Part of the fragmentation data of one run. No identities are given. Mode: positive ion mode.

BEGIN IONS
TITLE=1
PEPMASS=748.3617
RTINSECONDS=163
203.098 100
156.004 30
285.012 19
396.216 19
287.008 17
226.112 16
564.259 16
172.102 15
235.105 15
185.087 15
507.252 14
129.098 13
746.393 12
318.125 12
397.214 11
155.078 11
147.109 11
219.136 11
197.127 11
157.130 10
255.140 10
199.102 10
204.103 10
213.079 10
288.003 10
565.263 10
157.096 9
227.096 9
361.184 9
198.123 9
284.135 9
730.372 9
484.251 8
745.395 8
143.114 8
185.163 8
END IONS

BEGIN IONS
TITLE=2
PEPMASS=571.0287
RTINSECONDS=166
156.010 100
285.020 58
237.122 43
287.016 29
110.071 20
108.043 18
136.075 15
286.021 12
235.117 12
120.080 11
157.015 11
192.102 10
265.117 8
229.116 8
158.006 7
238.121 7
285.133 7
183.110 6
207.124 6
282.117 6
183.147 5
490.231 5
313.160 5
118.086 5
257.137 5
283.145 5
92.049 5
288.018 4
369.154 4
195.089 4
480.721 4
428.207 4
287.144 4
519.744 4
341.166 4
211.144 4
END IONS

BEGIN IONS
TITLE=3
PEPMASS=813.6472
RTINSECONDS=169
216.097 100
156.075 79
110.071 67
344.154 49
275.125 47
213.086 47
284.129 46
181.058 38
185.092 35
327.131 34
256.141 31
199.070 28
324.120 27
105.065 27
733.336 24
225.098 24
159.088 23
125.069 23
130.063 22
257.126 22
548.251 22
549.259 20
622.027 19
326.140 19
169.092 18
173.125 17
380.162 17
562.783 17
810.417 17
293.132 16
303.133 16
155.080 16
238.116 16
432.184 16
605.274 16
101.070 16
END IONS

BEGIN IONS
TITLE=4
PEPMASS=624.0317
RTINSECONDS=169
622.028 100
540.004 12
477.988 5
558.015 4
475.991 3
455.985 3
393.969 2
624.030 2
END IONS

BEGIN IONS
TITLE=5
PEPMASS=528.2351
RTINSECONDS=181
145.061 100
199.072 48
129.101 35
256.092 34
171.029 29
181.058 27
237.130 26
239.126 24
211.067 23
254.129 23
253.124 22
227.055 22
193.093 21
199.183 21
274.105 21
47.933 20
115.856 19
244.170 19
130.048 19
352.135 19
195.094 18
247.888 17
185.059 17
255.121 17
275.164 17
399.190 17
193.030 17
291.026 17
112.051 16
250.109 16
338.952 16
172.060 16
174.110 16
231.116 16
331.209 16
514.186 16
END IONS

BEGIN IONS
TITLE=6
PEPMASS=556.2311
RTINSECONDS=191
145.060 100
554.243 95
249.094 55
216.111 26
536.235 26
177.032 22
377.153 22
219.136 17
250.097 15
274.104 15
277.128 14
123.041 14
217.120 13
246.146 13
186.023 11
130.054 11
251.114 11
236.074 10
395.161 10
131.042 9
173.088 9
193.044 9
231.041 9
378.155 9
501.224 9
218.061 8
233.136 8
217.158 8
258.147 8
155.079 8
153.065 8
192.047 8
220.078 8
238.085 7
242.128 7
518.226 7
END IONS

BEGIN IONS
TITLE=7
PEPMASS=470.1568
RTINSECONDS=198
268.027 100
222.022 79
278.084 37
294.132 36
294.044 34
177.033 27
238.070 23
349.119 21
350.108 20
324.091 20
292.118 19
322.108 17
223.024 17
184.072 15
295.045 12
197.045 12
470.159 12
269.030 11
279.088 11
224.035 10
239.128 10
293.128 10
130.049 10
223.071 8
367.135 8
202.091 8
306.074 8
110.074 7
143.118 7
129.071 7
352.027 7
395.128 7
138.067 7
255.003 7
404.755 7
283.188 7
END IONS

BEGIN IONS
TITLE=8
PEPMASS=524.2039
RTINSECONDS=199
249.094 100
218.063 78
274.125 50
377.152 43
246.149 32
236.071 32
292.135 31
145.061 30
449.175 28
177.030 27
220.078 22
276.141 22
218.114 21
199.070 21
248.109 21
117.069 19
258.132 19
238.088 18
192.045 18
175.074 16
219.066 16
263.105 16
228.136 15
242.129 15
237.080 14
250.095 14
155.081 14
340.107 13
130.050 13
378.157 12
293.138 12
321.090 10
256.095 10
216.112 10
110.071 10
206.072 10
END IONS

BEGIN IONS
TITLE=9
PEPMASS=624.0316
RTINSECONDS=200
622.028 100
540.004 13
477.988 5
558.014 4
475.991 3
624.032 3
455.984 3
393.969 3
413.976 3
415.972 3
331.953 2
END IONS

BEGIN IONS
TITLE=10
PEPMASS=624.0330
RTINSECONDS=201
622.029 100
540.004 14
477.988 6
558.016 5
475.992 3
393.970 3
455.986 3
624.031 3
415.970 3
331.953 2
413.976 2
541.008 2
END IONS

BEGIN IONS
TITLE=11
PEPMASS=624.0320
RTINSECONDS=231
622.029 100
540.005 14
477.988 5
558.014 5
475.992 3
393.970 3
455.985 3
413.977 3
624.031 3
331.953 2
415.971 2
541.008 2
END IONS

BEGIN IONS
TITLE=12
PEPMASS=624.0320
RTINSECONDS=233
622.029 100
540.004 13
558.015 6
477.987 5
393.970 4
475.991 3
455.987 3
624.032 3
331.952 2
413.976 2
END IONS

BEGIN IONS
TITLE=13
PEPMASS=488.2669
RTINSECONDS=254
488.268 100
453.246 14
166.079 12
137.092 11
295.190 11
119.085 11
325.931 10
297.738 10
389.223 10
452.237 10
272.074 10
159.042 10
279.155 10
471.258 10
287.311 10
357.227 10
145.062 9
183.139 9
424.246 9
343.181 9
251.082 9
221.110 9
225.011 9
452.766 9
143.003 9
309.010 9
400.229 9
133.064 8
245.080 8
333.158 8
288.850 8
179.103 8
257.191 8
409.259 8
426.274 8
476.002 8
END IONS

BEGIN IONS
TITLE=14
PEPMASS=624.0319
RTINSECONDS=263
622.029 100
540.005 13
477.988 7
393.969 4
558.016 4
475.993 3
455.985 3
624.035 3
413.976 3
331.954 3
415.972 2
351.961 2
END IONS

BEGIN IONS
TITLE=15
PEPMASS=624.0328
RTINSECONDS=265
622.029 100
540.005 14
477.987 5
558.015 5
475.992 4
455.984 4
393.969 3
413.975 3
415.971 3
351.959 2
331.953 2
624.031 2
END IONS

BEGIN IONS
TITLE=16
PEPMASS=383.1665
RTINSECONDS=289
175.015 100
331.128 61
275.066 33
95.085 16
231.075 13
293.227 13
245.071 12
150.091 11
247.857 11
189.091 11
137.061 10
237.169 10
155.108 10
181.028 10
157.075 10
157.017 9
184.068 9
109.104 9
197.191 9
224.055 9
119.084 9
181.157 9
190.019 9
264.837 9
219.190 9
227.042 9
179.060 9
225.040 9
133.099 9
175.959 9
188.917 9
240.139 9
251.110 9
367.111 9
176.017 8
177.979 8
END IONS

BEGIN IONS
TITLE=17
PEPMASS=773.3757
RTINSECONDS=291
331.130 100
387.191 98
332.133 26
388.196 17
231.077 15
184.074 11
409.180 7
333.129 6
275.068 5
175.017 5
389.197 5
437.192 4
353.070 4
143.124 4
505.301 4
283.978 4
193.018 4
410.174 4
715.259 4
181.015 4
287.150 4
468.292 4
590.098 4
319.859 4
538.155 4
540.629 4
375.665 4
398.160 4
448.142 4
594.805 4
385.183 3
385.339 3
186.118 3
297.097 3
498.137 3
239.175 3
END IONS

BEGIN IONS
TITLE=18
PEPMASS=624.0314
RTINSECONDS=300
622.029 100
540.005 15
558.015 5
477.989 5
393.970 4
475.992 3
624.033 3
455.986 3
331.953 2
415.971 2
413.976 2
END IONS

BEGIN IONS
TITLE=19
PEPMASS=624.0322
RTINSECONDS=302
622.029 100
540.005 12
477.987 5
558.014 5
393.969 4
475.992 3
624.033 3
455.987 3
413.977 2
END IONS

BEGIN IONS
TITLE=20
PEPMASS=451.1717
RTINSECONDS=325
451.171 100
282.282 19
184.073 16
189.045 11
312.256 10
256.907 9
140.068 9
237.114 9
110.109 9
193.023 9
166.982 9
323.070 9
151.011 9
128.990 9
226.145 9
215.933 8
375.079 8
237.081 8
158.966 8
346.918 8
162.917 8
239.074 8
255.130 8
264.016 8
205.035 8
225.082 8
155.018 8
295.154 8
133.063 7
123.081 7
314.922 7
335.175 7
172.989 7
185.081 7
199.165 7
255.819 7
END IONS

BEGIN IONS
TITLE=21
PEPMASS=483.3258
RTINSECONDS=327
184.073 100
104.106 19
185.076 9
124.999 7
483.326 7
299.257 4
464.312 4
258.109 4
166.061 3
300.258 3
339.275 2
186.075 2
END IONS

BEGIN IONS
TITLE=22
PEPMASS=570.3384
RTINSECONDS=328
184.073 100
312.122 23
299.115 20
256.096 19
104.108 16
185.076 11
222.091 9
340.152 9
124.998 9
473.193 8
354.166 8
226.083 8
140.068 6
210.093 6
238.077 6
326.144 6
166.061 5
159.063 5
229.138 5
313.269 5
474.187 5
194.978 5
368.181 5
313.124 4
336.046 4
464.317 4
186.078 4
378.115 4
320.200 4
410.214 4
459.200 4
136.950 4
173.023 4
179.028 4
383.229 4
316.883 4
END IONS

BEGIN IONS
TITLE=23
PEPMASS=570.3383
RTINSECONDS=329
184.072 100
313.274 74
104.105 23
312.123 15
98.984 13
256.095 13
258.114 13
299.111 13
261.036 11
239.236 11
155.009 11
239.093 10
222.089 10
240.099 10
117.078 9
326.118 9
428.225 9
473.195 9
238.082 9
210.793 9
314.274 9
455.202 8
270.146 8
106.018 8
186.076 8
385.690 8
124.998 8
176.070 8
91.111 7
337.274 7
368.173 7
373.057 7
231.080 7
335.078 7
407.479 7
147.072 7
END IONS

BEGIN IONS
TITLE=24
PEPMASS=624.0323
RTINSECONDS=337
622.029 100
540.005 13
558.014 6
477.988 5
455.986 4
393.969 3
475.994 3
413.975 2
624.031 2
541.007 2
END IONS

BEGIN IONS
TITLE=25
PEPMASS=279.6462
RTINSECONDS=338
184.071 100
162.946 86
125.000 70
112.991 66
104.107 54
118.921 46
136.930 40
180.957 39
198.964 32
192.959 27
154.941 27
131.002 20
128.986 19
149.017 19
225.109 16
228.981 16
195.917 15
210.965 15
181.952 14
139.051 14
166.063 14
110.974 14
107.083 13
163.017 13
56.946 13
121.017 13
179.083 13
205.095 13
150.033 12
185.077 12
240.142 12
118.945 12
140.922 12
105.072 12
129.990 12
165.031 12
END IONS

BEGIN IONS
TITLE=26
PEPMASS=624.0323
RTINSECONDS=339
622.028 100
540.005 16
477.988 5
558.015 5
393.969 4
475.990 3
455.986 3
413.975 3
624.033 3
331.953 2
415.972 2
END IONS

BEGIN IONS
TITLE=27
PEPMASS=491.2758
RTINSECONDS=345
184.073 100
155.008 63
337.277 30
240.093 18
204.046 16
82.979 15
174.149 15
229.056 14
299.933 14
87.023 14
121.065 14
444.049 14
229.220 13
339.296 13
275.128 13
264.204 12
467.175 12
323.227 12
179.995 12
98.983 12
109.104 11
315.120 11
446.200 11
156.100 11
239.143 11
401.194 11
124.999 11
410.150 11
264.925 11
320.197 11
405.169 11
107.081 11
153.045 11
180.152 11
310.140 11
177.171 11
END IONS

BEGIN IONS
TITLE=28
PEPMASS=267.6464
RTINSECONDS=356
104.105 100
184.073 86
162.946 66
112.989 54
118.920 45
180.957 41
125.000 40
240.098 39
136.931 33
192.956 26
166.062 23
185.072 23
135.922 23
105.108 22
121.020 22
138.995 19
226.013 18
152.984 17
154.941 16
228.982 16
160.076 16
221.018 14
163.954 14
186.976 14
158.023 14
172.963 14
145.838 14
98.983 13
130.999 13
148.048 13
189.937 13
264.074 13
105.066 12
144.930 12
211.010 12
106.984 12
END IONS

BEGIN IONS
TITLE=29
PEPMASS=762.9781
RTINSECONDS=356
184.073 100
104.106 42
459.247 20
518.318 19
515.310 13
460.249 13
478.324 12
496.338 11
485.773 7
515.816 7
760.584 5
519.327 5
185.075 4
359.181 4
313.270 4
534.287 3
125.000 3
479.333 3
486.286 3
186.075 3
516.313 2
223.757 2
555.173 2
240.094 2
476.796 2
105.110 2
339.290 2
437.196 2
223.018 2
518.241 2
END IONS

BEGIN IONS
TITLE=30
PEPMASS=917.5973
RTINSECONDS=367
480.307 100
339.289 89
438.297 60
481.311 23
462.297 21
340.292 17
266.283 14
439.299 12
284.295 10
420.285 9
308.295 7
419.255 7
463.300 5
216.063 5
155.009 5
440.304 4
198.052 3
364.261 3
267.288 3
482.315 3
142.025 3
309.297 2
341.293 2
265.253 2
END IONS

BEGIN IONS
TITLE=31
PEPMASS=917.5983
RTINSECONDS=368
339.289 100
480.308 87
438.297 63
462.296 26
481.311 22
340.291 21
266.284 14
439.300 14
284.293 12
420.286 10
419.254 10
308.293 7
216.064 7
463.299 6
155.010 5
482.314 4
267.288 3
198.053 3
341.296 3
285.297 3
440.304 3
364.259 3
265.252 3
421.288 2
END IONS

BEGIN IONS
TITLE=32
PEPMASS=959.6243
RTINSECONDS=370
522.356 100
523.359 33
184.073 26
104.106 14
339.290 8
504.347 6
480.313 5
524.365 5
480.336 4
END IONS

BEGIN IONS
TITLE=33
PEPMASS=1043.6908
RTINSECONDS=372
522.349 100
523.351 29
184.071 28
104.105 16
1043.690 10
504.336 6
524.353 5
185.073 2
505.340 2
END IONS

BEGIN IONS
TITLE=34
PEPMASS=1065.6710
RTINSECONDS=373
544.329 100
485.257 44
104.105 37
545.331 25
522.349 21
486.260 11
1065.665 9
184.072 9
546.336 8
544.399 7
523.353 7
504.336 6
524.351 5
389.303 5
146.979 5
943.912 4
536.361 4
487.240 4
779.616 4
186.075 4
107.110 4
160.925 4
428.244 4
105.105 4
337.073 4
422.272 4
460.448 3
979.543 3
291.138 3
106.111 3
1052.603 3
305.150 3
486.369 3
546.411 3
369.292 3
486.190 3
END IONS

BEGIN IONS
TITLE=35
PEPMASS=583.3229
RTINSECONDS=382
155.010 100
341.303 53
184.074 39
98.983 17
267.266 13
317.063 13
342.307 12
156.013 10
421.269 8
249.255 7
429.318 6
192.956 6
104.105 6
185.078 6
157.012 6
186.078 6
459.218 6
558.026 6
299.049 5
124.997 5
166.063 4
109.100 4
111.127 4
281.909 4
477.237 4
154.940 4
393.884 4
60.970 3
173.020 3
156.960 3
133.065 3
215.098 3
123.117 3
140.068 3
197.188 3
225.011 3
END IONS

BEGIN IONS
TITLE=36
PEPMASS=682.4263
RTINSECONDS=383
184.073 100
185.074 17
632.391 10
639.276 9
477.228 8
640.279 4
391.026 4
622.033 4
437.152 3
125.010 3
553.176 3
151.148 3
267.178 3
291.118 3
520.136 3
271.016 3
504.354 3
155.007 3
633.397 3
392.001 3
56.023 3
161.960 3
196.945 3
387.260 3
655.277 3
313.084 3
439.224 3
181.079 3
341.294 3
391.198 3
465.317 3
271.173 3
366.152 3
495.242 3
648.558 3
184.007 2
END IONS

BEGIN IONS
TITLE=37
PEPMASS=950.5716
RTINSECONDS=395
341.305 100
421.270 32
526.312 29
342.307 21
508.302 15
155.010 13
354.299 8
527.315 7
422.273 7
106.049 7
260.052 6
173.020 5
343.310 4
267.269 4
509.305 3
355.301 3
242.042 3
END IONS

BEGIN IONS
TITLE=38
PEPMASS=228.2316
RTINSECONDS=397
228.233 100
172.083 16
156.973 13
153.957 12
117.070 12
114.952 11
149.068 11
186.956 11
119.083 10
107.052 10
114.093 10
129.931 10
141.952 9
211.059 9
149.963 8
111.077 8
141.980 8
215.037 8
163.149 7
128.958 7
145.105 7
109.067 7
159.112 7
157.102 6
171.003 6
118.877 6
137.099 5
END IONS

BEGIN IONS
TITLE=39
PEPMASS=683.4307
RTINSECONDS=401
683.432 100
184.072 34
341.311 9
313.269 5
383.180 5
342.303 4
371.236 4
622.029 4
545.122 4
594.713 3
533.590 3
658.823 3
185.078 3
467.187 3
385.105 3
246.102 3
455.982 3
173.130 3
547.142 3
548.682 3
293.241 3
171.059 3
415.252 3
575.167 3
248.982 3
308.228 3
395.171 3
137.092 3
252.909 3
384.072 3
623.012 3
155.066 3
320.079 3
401.300 3
425.322 3
211.027 3
END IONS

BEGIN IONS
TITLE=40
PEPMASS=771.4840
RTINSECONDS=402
771.482 100
184.073 23
341.304 14
504.305 6
177.119 5
461.254 5
565.714 5
245.102 5
176.104 4
204.084 4
448.112 4
568.337 4
239.028 4
552.666 4
660.207 4
295.324 4
609.639 4
570.699 4
193.189 4
364.962 4
763.915 4
536.381 4
95.085 4
109.098 4
199.085 4
310.313 4
425.203 4
511.386 4
642.779 4
735.398 4
171.057 4
195.025 4
582.978 4
478.399 4
485.433 4
654.926 4
END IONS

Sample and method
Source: Homo sapiens
Acquired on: maXis
Method: organic extract, maXis
Material: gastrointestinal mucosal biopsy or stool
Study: Human dataset
